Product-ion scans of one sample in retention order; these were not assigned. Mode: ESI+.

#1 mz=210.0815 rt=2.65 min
mz|abundance
84.9611|0.09
105.0336|0.13
138.9637|0.18
149.0621|0.09
151.0628|1.00
152.0648|0.10
156.9733|0.25
174.9842|0.75
184.9672|0.18
208.1331|0.57

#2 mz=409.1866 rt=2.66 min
mz|abundance
199.0615|0.05
217.0742|0.09
225.0447|0.05
243.0544|0.16
261.0646|0.17
343.1416|0.04
391.1933|0.51
392.1974|0.07
407.1871|0.16
409.1873|1.00

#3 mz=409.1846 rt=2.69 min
mz|abundance
123.0817|0.02
177.0084|0.02
243.0531|0.03
261.0618|0.04
341.1302|0.02
347.1659|0.02
391.1937|0.35
392.1958|0.07
407.1887|0.18
409.1856|1.00

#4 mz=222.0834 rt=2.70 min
mz|abundance
96.0682|0.20
98.9756|0.22
109.0766|0.13
116.9872|0.16
121.0889|0.10
134.9975|0.11
174.9834|0.10
179.1535|0.36
204.1358|0.10
207.1488|1.00

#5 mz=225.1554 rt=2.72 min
mz|abundance
95.0601|0.08
96.0686|0.25
109.0758|0.14
110.0838|0.06
174.9837|0.12
179.1538|0.30
184.9692|0.05
207.1488|1.00
208.1510|0.09
225.1593|0.23

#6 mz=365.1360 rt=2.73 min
mz|abundance
207.1383|0.07
215.0591|0.07
233.0668|0.07
243.0954|0.10
328.8981|0.06
347.1700|0.12
362.2404|0.11
363.1991|0.12
363.2422|0.08
365.1371|1.00

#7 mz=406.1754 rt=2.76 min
mz|abundance
106.0276|0.45
124.0408|0.63
149.0976|0.45
158.9950|0.34
181.0491|0.41
207.1388|0.31
233.0740|0.54
317.1267|0.37
363.1651|0.41
391.1956|1.00

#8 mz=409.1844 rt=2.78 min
mz|abundance
106.0278|0.05
124.0382|0.07
181.0465|0.05
363.1565|0.07
370.8806|0.04
391.1926|0.11
407.1881|1.00
409.1880|0.45

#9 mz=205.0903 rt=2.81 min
mz|abundance
100.9911|0.43
119.0022|0.48
126.0430|0.32
139.0516|0.36
145.0166|0.54
148.0565|0.27
161.0655|0.63
163.0284|1.00
181.0380|0.67
189.0422|0.34

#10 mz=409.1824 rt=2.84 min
mz|abundance
349.1828|0.30
350.1883|0.04
407.1887|1.00
409.1845|0.21

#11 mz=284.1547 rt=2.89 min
mz|abundance
98.9753|0.09
233.0694|0.08
241.0383|0.07
241.0706|0.06
259.0841|0.08
265.1402|1.00
265.1918|0.08
266.1437|0.15
282.1418|0.06
284.1556|0.33

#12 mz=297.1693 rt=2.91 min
mz|abundance
179.1193|0.08
181.0513|0.06
231.0553|0.07
233.1661|0.14
249.0641|0.06
251.1738|0.06
261.1601|0.34
279.1691|0.28
295.1557|0.09
297.1681|1.00

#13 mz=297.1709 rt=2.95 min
mz|abundance
191.1538|0.28
195.0333|0.19
213.0434|0.43
231.0528|1.00
237.1600|0.23
249.0649|0.63
261.1597|0.29
279.1700|0.42
295.1514|0.19
297.1694|0.60

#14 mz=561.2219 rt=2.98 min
mz|abundance
213.0433|0.13
231.0537|0.43
249.0642|0.70
250.0676|0.06
387.1324|1.00
388.1360|0.19
389.1396|0.04
405.1425|0.05

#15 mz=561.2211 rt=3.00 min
mz|abundance
213.0430|0.12
231.0537|0.42
249.0642|0.72
250.0674|0.07
387.1323|1.00
388.1359|0.17
389.1407|0.04
405.1421|0.05

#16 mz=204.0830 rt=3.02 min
mz|abundance
99.0802|0.08
118.0656|0.11
130.0659|0.21
132.0808|0.06
142.0657|0.05
143.0002|0.06
143.0718|0.08
143.1065|1.00
144.1101|0.17
170.0591|0.08

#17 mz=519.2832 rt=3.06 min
mz|abundance
199.0638|0.14
215.0577|0.05
217.0741|0.48
233.0690|0.09
235.0848|1.00
236.0883|0.09
267.1559|0.08
357.1584|0.12
359.1737|1.00
360.1771|0.21

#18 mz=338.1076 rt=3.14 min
mz|abundance
105.0342|0.36
181.0493|0.54
244.1571|0.31
294.9176|0.40
300.1828|0.37
312.9288|0.54
320.1530|0.38
321.2192|0.41
323.1880|0.39
338.1087|1.00

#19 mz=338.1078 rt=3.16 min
mz|abundance
181.0495|0.37
215.0221|0.31
226.1430|0.29
232.0689|0.35
303.2053|0.28
312.9310|0.26
319.1992|0.31
320.1881|0.27
321.2192|0.27
338.1085|1.00

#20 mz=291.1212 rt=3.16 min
mz|abundance
109.1003|0.14
121.0665|0.14
160.9910|0.16
179.0014|0.24
197.0118|0.56
215.0222|0.68
233.0693|0.13
243.0918|0.13
261.1007|0.16
291.1212|1.00

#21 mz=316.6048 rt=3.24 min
mz|abundance
98.9757|0.20
105.0338|0.43
149.0596|1.00
150.0628|0.14
159.0811|0.12
167.0697|0.21
187.0748|0.17
225.0790|0.12
243.0892|0.13
249.1113|0.21

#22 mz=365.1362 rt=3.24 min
mz|abundance
121.0656|0.13
159.0730|0.11
167.0705|0.42
181.0498|0.14
216.1013|0.11
247.0861|0.13
249.1125|0.19
251.0878|0.14
349.1666|0.12
365.1363|1.00

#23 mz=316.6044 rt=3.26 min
mz|abundance
98.9756|0.23
105.0334|0.47
110.9753|0.19
116.9856|0.12
128.9857|0.13
149.0596|1.00
159.0799|0.20
167.0696|0.31
187.0744|0.22
249.1113|0.34

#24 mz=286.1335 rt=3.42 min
mz|abundance
151.0705|0.25
189.0360|0.18
223.0546|0.15
229.0912|0.24
231.0801|0.28
239.0848|0.17
245.0696|0.15
249.0903|0.25
257.0962|1.00
286.1337|0.42

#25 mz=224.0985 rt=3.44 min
mz|abundance
98.9754|1.00
107.0851|0.16
116.9856|0.45
131.0014|0.51
133.1008|0.33
137.0954|0.34
149.0122|0.57
158.9963|0.18
167.0223|0.30
193.0369|0.16

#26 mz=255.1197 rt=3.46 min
mz|abundance
138.1143|0.23
161.0012|0.15
203.0558|0.14
207.1858|0.30
217.0701|0.15
234.9484|0.27
235.1806|1.00
236.1854|0.19
253.1891|0.41
255.1179|0.14

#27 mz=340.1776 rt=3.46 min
mz|abundance
105.0338|1.00
163.0765|0.64
164.0710|0.39
207.0495|0.32
233.0692|0.41
245.0691|0.33
337.6699|0.57
338.1114|0.61
338.1708|0.43
340.1797|0.44

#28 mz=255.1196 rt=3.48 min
mz|abundance
138.1127|0.18
153.1381|0.16
167.1189|0.31
181.1336|0.17
189.0433|0.21
207.1841|0.33
227.0591|0.16
235.1802|1.00
245.0700|0.35
253.1902|0.60

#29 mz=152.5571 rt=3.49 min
mz|abundance
56.9675|0.24
93.0702|0.35
97.9681|0.94
98.9985|0.17
105.0713|0.22
115.9764|0.55
133.9891|0.25
139.0057|1.00

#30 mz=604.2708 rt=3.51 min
mz|abundance
227.0584|0.10
245.0691|0.30
263.0796|0.51
264.0830|0.05
415.1632|1.00
416.1667|0.20
417.1677|0.04
433.1736|0.05

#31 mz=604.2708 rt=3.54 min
mz|abundance
227.0583|0.10
245.0690|0.33
263.0795|0.63
264.0826|0.06
415.1632|1.00
416.1665|0.20
417.1682|0.04
433.1736|0.05

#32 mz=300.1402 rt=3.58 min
mz|abundance
98.9762|0.16
107.0491|1.00
123.0803|0.13
158.9963|0.13
193.1587|0.12
209.1154|0.15
231.0913|0.18
245.0680|0.18
249.0995|0.21
263.0803|0.12

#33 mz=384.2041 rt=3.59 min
mz|abundance
107.0489|0.48
158.9965|0.12
177.0067|0.13
268.0956|0.10
291.0900|0.15
309.0995|0.10
381.6982|0.21
382.1927|0.15
382.2281|0.10
384.2042|1.00

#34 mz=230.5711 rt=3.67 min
mz|abundance
77.0392|0.08
95.0494|0.10
105.0339|0.75
149.0591|0.20
160.9904|0.27
163.0274|0.09
179.0011|0.50
197.0116|0.80
215.0219|1.00
216.0252|0.10

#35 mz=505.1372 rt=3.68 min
mz|abundance
179.0012|0.21
197.0114|0.36
215.0222|0.46
249.0430|0.15
267.0533|0.77
285.0638|1.00
295.0481|0.99
296.0519|0.15
313.0584|0.82
314.0627|0.12

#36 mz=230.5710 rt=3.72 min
mz|abundance
77.0392|0.10
95.0494|0.13
105.0341|0.74
149.0591|0.21
160.9910|0.25
163.0274|0.08
179.0012|0.51
197.0114|0.80
215.0220|1.00
216.0256|0.08

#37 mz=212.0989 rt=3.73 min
mz|abundance
77.0392|0.07
95.0493|0.09
105.0337|1.00
106.0372|0.10
149.0593|0.48
150.0627|0.07

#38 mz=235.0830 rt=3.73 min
mz|abundance
105.0351|0.29
137.0570|0.04
149.0605|0.06
160.9926|0.07
163.0255|0.05
181.0381|0.06
197.0109|0.15
215.0217|0.18
220.0198|0.05
233.0769|1.00

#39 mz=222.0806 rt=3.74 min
mz|abundance
77.0391|0.13
105.0339|1.00
106.0364|0.14
163.0237|0.28
181.0363|0.34
197.0117|0.20
199.0433|0.46
200.0462|0.16
215.0209|0.23
217.0758|0.12

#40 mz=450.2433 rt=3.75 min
mz|abundance
89.0600|0.06
133.0854|0.04
233.0749|0.05
240.1130|0.03
251.0799|0.03
301.0948|0.03
447.2345|0.25
447.7368|0.17
448.2385|0.05
450.2438|1.00

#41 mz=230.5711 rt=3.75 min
mz|abundance
95.0489|0.09
105.0336|1.00
106.0374|0.13
149.0586|0.38
160.9900|0.25
179.0010|0.30
197.0122|0.45
198.0168|0.10
215.0217|0.68
217.0726|0.16

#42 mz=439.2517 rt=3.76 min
mz|abundance
89.0598|0.08
133.0857|0.09
177.1124|0.05
231.0987|0.10
233.0778|1.00
234.0824|0.06
247.0841|0.06
283.0843|0.05
301.0950|0.25
437.2483|0.35

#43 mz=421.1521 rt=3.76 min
mz|abundance
149.0582|0.14
211.0645|0.15
229.0735|0.43
233.0759|0.15
247.0854|1.00
248.0896|0.12
301.0951|0.24
419.2017|0.20
419.2450|0.21
421.1561|0.23

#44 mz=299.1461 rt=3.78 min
mz|abundance
105.0327|0.32
174.9843|0.29
199.0625|0.19
217.0757|0.19
229.0744|0.50
247.0847|1.00
257.1045|0.32
273.1012|0.28
283.0849|0.39
299.1444|0.40

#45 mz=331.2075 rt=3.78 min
mz|abundance
105.0332|0.10
149.0589|0.20
229.0721|0.04
247.0864|0.08
257.1042|0.04
259.0839|0.03
283.0858|0.04
301.0957|0.13
329.1914|0.06
331.2080|1.00

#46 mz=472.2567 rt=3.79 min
mz|abundance
133.0854|0.03
233.0749|0.06
261.1045|0.04
265.1397|0.03
267.1190|0.03
301.0961|0.05
469.2488|0.21
469.7496|0.12
470.2520|0.05
472.2568|1.00

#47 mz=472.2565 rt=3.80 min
mz|abundance
89.0596|0.05
133.0859|0.05
233.0760|0.09
265.1403|0.05
277.0943|0.06
301.0953|0.04
469.2493|0.19
469.7499|0.11
470.2503|0.06
472.2566|1.00

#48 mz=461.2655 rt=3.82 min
mz|abundance
89.0599|0.14
133.0862|0.16
233.0773|1.00
234.0820|0.17
249.1463|0.24
251.1609|0.30
261.1051|0.17
263.0823|0.16
275.0766|0.15
301.0945|0.15

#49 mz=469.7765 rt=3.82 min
mz|abundance
89.0596|0.15
133.0855|0.20
233.0775|0.27
257.0712|0.22
261.1038|0.15
275.0790|0.44
344.1728|0.19
467.2604|1.00
467.3204|0.25
468.2645|0.25

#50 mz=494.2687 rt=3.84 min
mz|abundance
89.0596|0.03
133.0852|0.03
144.0759|0.02
177.1112|0.02
267.1547|0.02
277.0955|0.02
491.2591|0.12
491.7623|0.08
492.2634|0.05
494.2693|1.00

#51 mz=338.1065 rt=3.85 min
mz|abundance
197.0098|0.30
215.0209|0.30
221.0768|0.14
293.2209|0.15
318.2050|0.13
321.2158|0.73
322.2191|0.12
335.1809|0.30
336.1850|1.00
338.1039|0.31

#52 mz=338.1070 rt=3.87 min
mz|abundance
160.9908|0.12
179.0010|0.25
197.0113|0.33
215.0216|0.53
293.1551|0.15
293.2213|0.15
321.2161|0.62
335.1827|0.40
336.1842|1.00
338.1064|0.21

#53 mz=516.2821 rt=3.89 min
mz|abundance
109.1006|0.04
135.1163|0.05
137.0950|0.03
175.1467|0.04
193.1580|0.06
211.1679|0.07
513.2753|0.11
513.7768|0.06
514.2745|0.03
516.2831|1.00

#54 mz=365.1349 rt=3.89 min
mz|abundance
197.0113|0.17
215.0230|0.22
251.1249|1.00
265.1376|0.12
293.1361|0.16
347.1761|0.17
349.1976|0.88
363.1771|0.51
363.2139|0.30
365.1368|0.97

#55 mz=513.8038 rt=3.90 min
mz|abundance
89.0600|0.43
109.1009|0.36
127.0380|0.40
133.0859|0.67
135.1165|0.72
175.1477|0.45
193.1573|0.55
211.1680|1.00
305.1336|0.43
318.1684|0.62

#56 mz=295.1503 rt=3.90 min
mz|abundance
107.0492|0.07
107.0844|0.10
160.9918|0.12
179.0006|0.19
197.0123|0.37
215.0219|0.51
276.1959|0.42
293.1639|0.11
293.2207|0.07
295.1493|1.00

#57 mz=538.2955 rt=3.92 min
mz|abundance
133.0855|0.03
144.0768|0.02
177.1122|0.02
323.1470|0.03
337.1053|0.02
477.2427|0.04
535.2860|0.10
535.7887|0.05
536.2881|0.03
538.2958|1.00

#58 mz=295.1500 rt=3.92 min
mz|abundance
136.0746|0.06
179.0000|0.09
179.1291|0.06
197.0109|0.23
215.0210|0.23
248.2000|0.09
276.1950|0.48
277.1981|0.14
293.1736|0.08
295.1506|1.00

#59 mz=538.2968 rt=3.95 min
mz|abundance
133.0863|0.10
177.1118|0.05
237.1083|0.07
277.0955|0.09
321.1661|0.07
323.1452|0.14
337.1045|0.12
535.2858|0.18
536.2905|0.07
538.2971|1.00

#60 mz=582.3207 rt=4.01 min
mz|abundance
133.0855|0.02
177.1117|0.02
261.0988|0.02
267.1569|0.05
337.1043|0.04
411.2031|0.02
579.3143|0.08
579.8165|0.04
580.3161|0.04
582.3223|1.00

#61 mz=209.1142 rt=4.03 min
mz|abundance
84.9598|0.11
95.0494|0.08
105.0338|1.00
105.0692|0.08
109.1015|0.08
137.0925|0.08
149.0592|0.42
156.9747|0.13
174.9842|0.29
184.9699|0.09

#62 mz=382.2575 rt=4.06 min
mz|abundance
123.0400|0.06
167.0688|0.06
179.1307|0.04
262.2151|0.07
290.2106|0.63
291.2120|0.11
308.2191|0.12
379.2108|0.04
380.2155|0.08
382.2575|1.00

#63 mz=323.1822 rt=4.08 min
mz|abundance
165.1382|0.04
249.1462|0.14
288.1944|0.03
289.2251|0.04
303.2045|0.04
305.1725|0.06
306.2042|0.05
307.2350|0.06
321.1658|0.14
323.1814|1.00

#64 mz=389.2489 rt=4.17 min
mz|abundance
155.1082|0.02
189.1062|0.05
217.0818|0.04
227.1269|0.02
233.0957|0.03
235.0920|0.03
247.0827|0.03
387.2276|0.03
387.2688|0.02
389.2493|1.00

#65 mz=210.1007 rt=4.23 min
mz|abundance
105.0334|1.00
115.0048|0.11
133.0160|0.12
149.0595|0.43
174.9846|0.22
175.0621|0.11
183.0693|0.12
185.0845|0.17
201.0800|0.12
203.0954|0.25

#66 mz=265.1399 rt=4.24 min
mz|abundance
81.0698|0.41
105.0343|0.69
179.0043|0.60
197.0124|0.79
207.1827|0.53
215.0218|0.79
221.1049|0.56
247.0830|0.54
249.1443|1.00
265.1395|0.98

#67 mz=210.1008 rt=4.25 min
mz|abundance
77.0381|0.10
84.9605|0.15
95.0494|0.11
105.0330|1.00
106.0376|0.09
138.9626|0.10
149.0594|0.50
156.9722|0.18
174.9843|0.42
184.9687|0.12

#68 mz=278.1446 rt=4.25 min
mz|abundance
105.0348|0.13
109.1016|0.10
165.1389|0.11
216.9398|0.18
234.9503|1.00
235.2150|0.10
247.0882|0.10
252.9614|0.29
255.1058|0.09
263.2108|0.50

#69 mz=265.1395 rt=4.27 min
mz|abundance
105.0353|0.24
107.0855|0.32
133.1002|0.20
207.1828|0.41
215.0220|0.41
217.0761|0.27
249.1451|1.00
249.2334|0.20
263.0756|0.23
265.1391|0.47

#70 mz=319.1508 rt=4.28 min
mz|abundance
105.0325|0.22
149.0592|0.13
151.1097|0.14
203.0661|1.00
215.0566|0.13
217.0774|0.15
245.0759|0.32
261.1108|0.16
317.2222|0.18
319.1513|0.64

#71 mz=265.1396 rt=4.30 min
mz|abundance
149.0097|0.25
155.0376|0.34
179.0003|0.27
197.0125|0.36
215.0218|0.54
215.0540|0.32
225.0787|0.28
245.0665|0.45
249.1441|0.69
265.1391|1.00

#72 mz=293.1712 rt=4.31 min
mz|abundance
97.0630|0.08
125.0597|0.17
197.0116|0.11
209.1176|0.10
215.0219|0.14
249.2305|0.09
277.2263|1.00
278.2297|0.10
291.2159|0.13
293.1718|0.30

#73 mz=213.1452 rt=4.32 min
mz|abundance
77.0389|0.10
84.9601|0.10
95.0480|0.12
105.0338|1.00
106.0359|0.10
149.0588|0.44
157.0155|0.07
166.1218|0.34
167.1254|0.06
193.0368|0.08

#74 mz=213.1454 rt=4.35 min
mz|abundance
95.0492|0.13
105.0339|1.00
105.0695|0.06
106.0368|0.09
107.0852|0.09
119.0861|0.06
135.1163|0.06
149.0593|0.46
150.0613|0.07
166.1228|0.17

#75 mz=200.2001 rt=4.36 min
mz|abundance
106.9915|0.11
138.9615|0.15
140.9594|0.09
156.9727|0.21
158.9680|0.26
168.9624|0.07
174.9835|0.47
176.9794|1.00
182.1885|0.13
194.9903|0.29

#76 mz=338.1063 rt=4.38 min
mz|abundance
165.1381|0.36
167.0688|0.32
215.0226|0.30
255.0883|0.38
273.0988|0.69
291.1123|0.79
320.2226|0.22
335.1813|0.35
336.1853|1.00
338.1060|0.45

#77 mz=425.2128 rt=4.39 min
mz|abundance
114.0670|0.09
209.0771|0.07
351.2125|0.09
422.2569|0.07
422.3364|0.20
423.2000|0.19
423.2330|0.28
423.2691|0.13
423.3413|0.08
425.2136|1.00

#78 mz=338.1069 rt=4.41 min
mz|abundance
105.0333|0.25
197.0133|0.25
215.0227|0.31
231.0537|0.21
293.2209|0.22
302.2130|0.22
320.2224|0.24
335.1813|0.43
336.1850|1.00
338.1051|0.54

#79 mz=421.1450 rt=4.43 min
mz|abundance
114.0644|0.02
155.1085|0.01
215.0201|0.01
229.0661|0.01
261.1061|0.02
293.2089|0.02
335.1815|0.02
419.2379|0.16
419.2949|0.01
421.1454|1.00

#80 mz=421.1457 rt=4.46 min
mz|abundance
109.1010|0.02
114.0660|0.02
159.1146|0.01
229.0677|0.01
261.1086|0.02
299.1129|0.01
333.0924|0.02
335.1813|0.02
419.2386|0.21
421.1458|1.00

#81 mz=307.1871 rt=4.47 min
mz|abundance
105.0349|0.17
211.0154|0.06
215.0225|0.07
229.0291|0.14
262.2153|0.12
290.2111|0.24
291.2133|0.06
291.2417|0.05
305.1793|0.07
307.1870|1.00

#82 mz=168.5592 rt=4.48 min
mz|abundance
77.0392|0.26
84.9607|0.68
95.0481|0.34
102.9692|0.15
105.0360|1.00
106.0381|0.20
112.9893|0.24
133.0170|0.18
149.0091|0.15
151.0288|0.17

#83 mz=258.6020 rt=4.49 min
mz|abundance
105.0334|0.70
160.9903|0.22
163.0744|0.17
179.0008|0.45
197.0115|0.73
198.0150|0.07
211.0268|0.06
215.0217|1.00
216.0253|0.09
233.0318|0.06

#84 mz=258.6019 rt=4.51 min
mz|abundance
105.0334|0.83
106.0367|0.07
160.9904|0.23
163.0744|0.20
179.0006|0.50
197.0113|0.78
198.0143|0.07
211.0265|0.08
215.0218|1.00
216.0247|0.08

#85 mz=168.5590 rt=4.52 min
mz|abundance
77.0390|0.21
84.9596|0.27
95.0500|0.22
105.0347|1.00
112.9913|0.13
115.0052|0.16
131.0016|0.16
133.0170|0.07
149.0106|0.10
151.0267|0.10

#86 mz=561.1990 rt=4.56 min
mz|abundance
179.0011|0.10
197.0112|0.19
215.0216|0.31
261.1084|0.10
295.0839|0.37
313.0949|0.44
323.0790|1.00
324.0817|0.16
341.0889|0.66
342.0921|0.12

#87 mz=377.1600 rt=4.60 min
mz|abundance
105.0332|0.31
160.9906|0.13
179.0003|0.31
191.0578|0.13
197.0110|0.47
197.0825|0.25
215.0213|0.70
258.1003|1.00
295.0835|0.52
313.0937|0.28

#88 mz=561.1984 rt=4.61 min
mz|abundance
179.0002|0.11
197.0106|0.21
215.0210|0.29
261.1088|0.09
295.0832|0.44
313.0940|0.47
323.0785|1.00
324.0817|0.16
341.0886|0.72
342.0916|0.11

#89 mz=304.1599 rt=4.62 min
mz|abundance
105.0334|0.37
160.9909|0.30
179.0008|0.48
191.0582|0.25
197.0112|0.73
215.0213|1.00
231.0892|0.27
247.0838|0.44
269.1041|0.65
287.1147|0.68

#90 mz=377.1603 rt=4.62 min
mz|abundance
105.0334|0.34
160.9902|0.14
179.0007|0.30
197.0113|0.44
197.0822|0.21
209.0672|0.12
215.0216|0.67
258.1003|1.00
295.0841|0.58
313.0948|0.30

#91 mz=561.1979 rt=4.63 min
mz|abundance
197.0112|0.21
215.0220|0.28
261.1090|0.16
295.0833|0.43
313.0941|0.52
323.0790|1.00
323.1809|0.11
324.0814|0.16
341.0887|0.69
342.0920|0.12

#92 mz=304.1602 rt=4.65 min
mz|abundance
105.0338|0.31
160.9904|0.18
179.0013|0.46
191.0577|0.17
197.0109|0.72
215.0215|1.00
231.0898|0.23
247.0836|0.29
269.1045|0.53
287.1151|0.53

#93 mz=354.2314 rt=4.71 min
mz|abundance
91.0550|0.25
119.0857|0.27
203.0590|0.28
283.1181|0.22
289.2242|0.73
290.2284|0.24
307.2377|1.00
308.2404|0.22
352.2176|0.77
354.2323|0.80

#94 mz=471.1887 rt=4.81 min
mz|abundance
227.0580|0.31
245.0687|0.87
261.1086|0.37
263.0789|0.87
273.1005|0.18
283.0848|0.14
291.1107|0.30
301.0947|0.75
319.1061|0.31
471.1883|1.00

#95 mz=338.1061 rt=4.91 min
mz|abundance
150.1265|0.56
215.0182|0.32
229.0713|0.43
247.0873|0.33
285.0981|0.41
318.2425|0.92
336.1849|0.74
336.2142|0.40
336.2542|0.77
338.1064|1.00

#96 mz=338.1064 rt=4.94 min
mz|abundance
105.0344|0.24
150.1274|0.24
215.0223|0.33
227.0578|0.20
229.0705|0.21
285.0980|0.38
318.2475|0.27
336.1811|0.31
336.2549|0.57
338.1057|1.00

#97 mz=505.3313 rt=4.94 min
mz|abundance
125.0950|0.01
227.1267|0.03
233.0770|0.04
247.0833|0.02
261.1099|0.03
265.1383|0.02
267.1545|0.03
285.1009|0.02
503.2918|0.11
505.3315|1.00

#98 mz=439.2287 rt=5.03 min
mz|abundance
141.0639|0.16
233.0750|0.12
247.0881|0.07
249.1434|0.11
255.1703|0.08
436.2731|1.00
437.2515|0.39
437.2847|0.46
437.3403|0.12
439.2287|0.73

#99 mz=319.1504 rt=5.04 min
mz|abundance
121.0649|0.05
149.0576|0.05
150.0614|0.04
197.1151|0.19
215.0205|0.05
229.0753|0.06
247.0849|0.06
317.1671|0.05
317.2206|0.05
319.1497|1.00

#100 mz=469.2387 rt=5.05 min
mz|abundance
133.0633|0.08
225.1098|0.09
233.0786|0.21
249.1103|0.08
261.1089|0.69
466.2479|0.14
467.2228|0.18
467.2580|0.33
467.3494|0.10
469.2392|1.00

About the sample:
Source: Homo sapiens
MS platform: impact
Material: Stool
Method: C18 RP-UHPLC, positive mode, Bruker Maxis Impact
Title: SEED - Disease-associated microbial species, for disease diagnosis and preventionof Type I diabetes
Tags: SEED Grants, GNPS, Metabolomics, Type 1 Diabetes
